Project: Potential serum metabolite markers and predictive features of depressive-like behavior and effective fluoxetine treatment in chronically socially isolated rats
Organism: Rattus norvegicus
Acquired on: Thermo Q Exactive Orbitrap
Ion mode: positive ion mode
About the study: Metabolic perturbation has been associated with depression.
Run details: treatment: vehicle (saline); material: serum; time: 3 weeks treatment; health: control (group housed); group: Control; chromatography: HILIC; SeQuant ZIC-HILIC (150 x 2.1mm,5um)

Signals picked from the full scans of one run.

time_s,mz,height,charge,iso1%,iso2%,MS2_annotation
10,83.060,4.5e7,1,6,-,
10,81.045,4.4e6,-,-,-,C4H5N2+
52,429.371,1.2e7,1,40,-,C29H49O2+
56,83.060,7.7e7,1,9,-,
56,235.089,6.7e7,-,-,-,C12H15N2OS+
56,338.341,2.8e7,-,-,-,C22H44NO+
56,369.350,1.3e7,1,26,-,C27H45+
56,228.195,9.8e6,1,14,-,
56,84.063,3.5e6,1,2,-,
56,118.065,1.8e6,-,-,-,
59,237.105,2.1e7,1,13,5,
59,81.045,6.2e6,-,-,-,C4H5N2+
59,181.079,5.9e6,1,9,-,
59,468.388,4.7e6,-,-,-,
59,512.414,2.9e6,-,-,-,
62,251.084,6.6e6,1,13,5,C12H15N2O2S+
62,100.075,3.8e6,-,-,-,
62,195.122,3.5e6,-,-,-,
62,239.148,2.9e6,-,-,-,
62,60.045,1.7e6,-,-,-,
66,210.148,4.2e6,-,-,-,C12H20NO2+
69,254.093,5.9e7,1,14,31,C13H17ClNO2+
69,240.078,4.7e7,1,13,32,C12H15ClNO2+
69,222.067,4.2e7,1,13,32,C12H13ClNO+
69,205.041,1.9e7,-,-,-,C12H10ClO+
69,223.051,1.6e7,1,13,31,
69,152.107,1.1e7,-,-,-,C9H14NO+
69,177.046,9.2e6,1,12,30,C11H10Cl+
69,207.038,5.6e6,1,12,-,
69,223.168,2.2e6,-,-,-,
69,142.077,2.2e6,-,-,-,
73,219.094,4.7e6,-,-,-,C12H15N2S+
73,386.135,2.7e6,1,18,29,
76,183.101,3.0e6,-,-,-,C10H15O3+
76,236.083,2.5e6,1,14,-,
76,123.055,2.2e6,-,-,-,C6H7N2O+
79,202.086,7.8e6,-,-,-,
79,251.084,5.3e6,-,-,-,
79,146.060,1.8e6,-,-,-,
83,240.078,1.6e8,1,13,32,
